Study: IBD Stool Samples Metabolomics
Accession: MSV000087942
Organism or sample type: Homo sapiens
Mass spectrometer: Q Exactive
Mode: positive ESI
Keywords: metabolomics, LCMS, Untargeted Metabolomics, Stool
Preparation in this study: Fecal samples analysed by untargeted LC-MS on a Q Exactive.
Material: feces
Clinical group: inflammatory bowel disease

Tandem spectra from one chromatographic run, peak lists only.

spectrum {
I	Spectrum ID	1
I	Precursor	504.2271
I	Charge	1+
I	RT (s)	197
         mz Rel. Int. %
   124.0761           7
   156.0593          10
   180.1023          38
   181.1057           6
   202.0651         100
   203.0687           8
   204.0608           3
   303.1705          14
   325.1519           4
}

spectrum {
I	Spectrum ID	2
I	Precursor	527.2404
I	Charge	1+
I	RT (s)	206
         mz Rel. Int. %
   123.0442           4
   149.0600           4
   166.0865          25
   167.0707           4
   180.1022          13
   189.0552           5
   235.0603          12
   291.1706           6
   303.1706           5
   402.1550         100
   403.1584          25
   404.1625           3
}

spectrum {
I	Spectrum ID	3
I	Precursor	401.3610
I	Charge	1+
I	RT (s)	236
         mz Rel. Int. %
    81.0701           1
    93.0701           1
    95.0855           1
    98.0966           1
   111.0443           1
   121.1015           1
   147.1175           1
   180.1024           1
   401.3611         100
}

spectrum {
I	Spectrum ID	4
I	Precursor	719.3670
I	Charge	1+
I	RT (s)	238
         mz Rel. Int. %
    58.9088           6
    59.9590           6
    59.9893           5
    83.0353           6
    91.8886          15
    91.8911           6
   107.1256           7
   121.9440           6
   151.0327           6
   164.0705           7
   180.1024          27
   195.8716           7
   212.0396           6
   223.2750           6
   303.1706          17
   304.1169           8
   343.1656         100
   344.1712          23
   366.9751           8
   409.1055           6
   499.9008           8
   591.3174           8
}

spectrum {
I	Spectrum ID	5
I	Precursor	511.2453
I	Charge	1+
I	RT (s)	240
         mz Rel. Int. %
    81.0701           3
   137.0603           3
   152.0709           4
   161.0598           3
   163.0756          11
   205.0864           4
   223.0967           7
   229.1338          19
   230.1373           3
   271.1443           5
   289.1549         100
   290.1583          15
   301.1549          18
   302.1588           3
}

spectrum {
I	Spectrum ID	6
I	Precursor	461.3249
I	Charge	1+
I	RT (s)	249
         mz Rel. Int. %
    67.0546           6
    71.0495           8
    73.0282           4
    79.0546           5
    81.0701          15
    83.0858           6
    85.0650           8
    93.0698           6
    95.0857          14
    99.0808           7
   101.0602           6
   105.0702           8
   107.0858           9
   109.1015           8
   111.0807           6
   121.1014           7
   123.1174           5
   131.0862           9
   133.1018          14
   145.1017           8
   147.1172           7
   151.0755           7
   173.1328           6
   253.1425           6
   295.1526           5
   371.2914           5
   390.2744           6
   461.3239         100
}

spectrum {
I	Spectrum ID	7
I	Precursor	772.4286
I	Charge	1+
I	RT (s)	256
         mz Rel. Int. %
   124.0760          11
   180.1022         100
   181.1056           9
   303.1705          33
   304.1739           5
   345.1812           6
   357.1811          57
   358.1866          20
   359.1926           4
   482.2653          11
   483.2688           3
}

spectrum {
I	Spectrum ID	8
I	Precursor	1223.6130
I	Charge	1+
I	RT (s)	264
         mz Rel. Int. %
   155.0706          13
   224.0600           4
   307.1043           4
   329.1177          23
   330.1198           6
   341.1262           7
   342.1287           5
   347.1283         100
   348.1314          16
   359.1281           9
   365.1387          19
   377.1412           4
   383.1276           3
   403.4275           3
   508.2110           5
   511.6595           4
   614.3602           4
   631.2824          11
   809.3079           4
}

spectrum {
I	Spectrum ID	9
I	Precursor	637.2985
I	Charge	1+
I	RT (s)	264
         mz Rel. Int. %
    53.9519           3
    91.8899           9
    95.9948           3
   115.9361           5
   117.0550           5
   143.9585           5
   180.1024          30
   210.0505           7
   211.0585          12
   212.0660          13
   224.0659         100
   225.0689           5
   263.2669           5
   264.7762           5
   301.1561           6
   303.1704           7
   313.1520          25
   335.1345          97
   336.1374          15
   345.1445          47
   346.1471           6
   347.1338          22
   387.1300           6
   401.7967           4
   493.0170           5
}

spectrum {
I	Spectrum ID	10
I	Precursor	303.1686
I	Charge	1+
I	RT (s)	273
         mz Rel. Int. %
    81.0702           5
    93.0701           3
   119.0861           3
   121.1014           4
   124.0761          23
   138.0918           4
   180.1023         100
   181.1056          12
   303.1702           4
}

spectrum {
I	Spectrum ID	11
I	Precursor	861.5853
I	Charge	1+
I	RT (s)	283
         mz Rel. Int. %
    80.9481          34
    82.9451           7
    91.8876           3
    91.8905           6
   413.2666          99
   414.2705          20
   435.2487          78
   436.2522          17
   471.2266          25
   471.3084         100
   472.2294           7
   472.3115          27
   473.2231           6
}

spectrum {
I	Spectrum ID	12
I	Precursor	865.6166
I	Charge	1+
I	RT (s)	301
         mz Rel. Int. %
    58.9733           3
    80.9481         100
    82.9451          37
   160.0531           4
   193.2044           4
   211.1351           4
   245.0582           4
   248.8922           3
   261.0975           4
   370.4109           4
   411.2210           4
   435.2477           8
   437.2637          11
   438.2672           5
   473.2418          26
   473.3236          85
   474.3279          34
   475.2386           6
   576.7317           4
}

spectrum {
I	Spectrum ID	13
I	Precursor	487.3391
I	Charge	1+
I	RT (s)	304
         mz Rel. Int. %
    52.8994           4
    52.9879           4
    67.9352           4
    69.0703           6
    81.0702          10
    86.0965          11
    95.0858          11
    96.9216           6
   107.0855           9
   117.9463           6
   121.1014          10
   132.1023          11
   133.1015           7
   135.0852           6
   135.1171           9
   137.0966           5
   147.1170           5
   165.0913          12
   297.1854           5
   297.8507           7
   299.2027           6
   317.2112           6
   391.6540           6
   402.9329           5
   470.3636          12
   487.3395         100
}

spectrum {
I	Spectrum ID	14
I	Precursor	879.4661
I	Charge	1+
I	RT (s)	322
         mz Rel. Int. %
    69.9692           3
    91.8902           7
   169.8871           4
   180.1022          57
   206.1541           5
   273.1233           5
   287.1393          11
   295.9068           4
   299.1394         100
   300.1427          15
   303.1708          38
   304.1744           7
   310.8982           4
   351.7317           5
   460.2445           5
   464.2179          26
   465.2227          10
   508.3721           5
   674.8673           5
}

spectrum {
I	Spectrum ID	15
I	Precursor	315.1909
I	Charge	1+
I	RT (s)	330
         mz Rel. Int. %
    55.0548           6
    56.9964           5
    66.9633           6
    69.0702           8
    69.9026           6
    81.0701          13
    83.0858           6
    90.9543           6
    95.0856           6
   100.9183           6
   109.1015           6
   123.0805           9
   149.0603           6
   160.8822           6
   213.7704           6
   235.0957           6
   299.1496          10
   315.1911         100
}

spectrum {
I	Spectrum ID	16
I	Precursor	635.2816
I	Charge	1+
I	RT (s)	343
         mz Rel. Int. %
    90.9768           3
    91.8886           3
   201.1279           3
   210.0505           4
   211.0589           9
   211.1487           4
   212.0664          20
   224.0660         100
   225.0695           6
   335.1344          67
   336.1383          11
   337.1503          20
   347.1346          22
   349.1510           4
   407.3311           3
}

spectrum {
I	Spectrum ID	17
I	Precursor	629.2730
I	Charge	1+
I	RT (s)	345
         mz Rel. Int. %
    91.8885           5
   105.0702           3
   126.0221           5
   158.9876           3
   162.0318          12
   176.0513           4
   218.0579           6
   327.1110           5
   329.1266         100
   330.1307          15
   331.1422           5
   341.1062           7
   341.1266          95
   342.1292          18
   343.1249           3
   343.1431           4
   345.1134           5
   385.6969           4
   391.7201           4
   402.0556           3
   560.6746           3
   566.1168           3
   608.1770           3
}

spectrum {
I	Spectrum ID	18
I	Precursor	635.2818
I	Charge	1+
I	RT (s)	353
         mz Rel. Int. %
    91.8908           4
   126.0223           3
   210.0510           7
   211.0586          14
   212.0665          14
   224.0661         100
   225.0699           8
   313.1530           3
   335.1346          95
   335.1549           4
   336.1382          15
   347.1344          24
   348.1378           5
}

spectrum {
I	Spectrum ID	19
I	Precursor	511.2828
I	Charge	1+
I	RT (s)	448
         mz Rel. Int. %
    60.0207           5
    70.9951           5
   142.9389         100
   190.1787           6
   191.8288           6
   204.1038           6
   259.8201           6
   430.3681           6
   443.3467          12
   494.4935          11
   508.1651           7
}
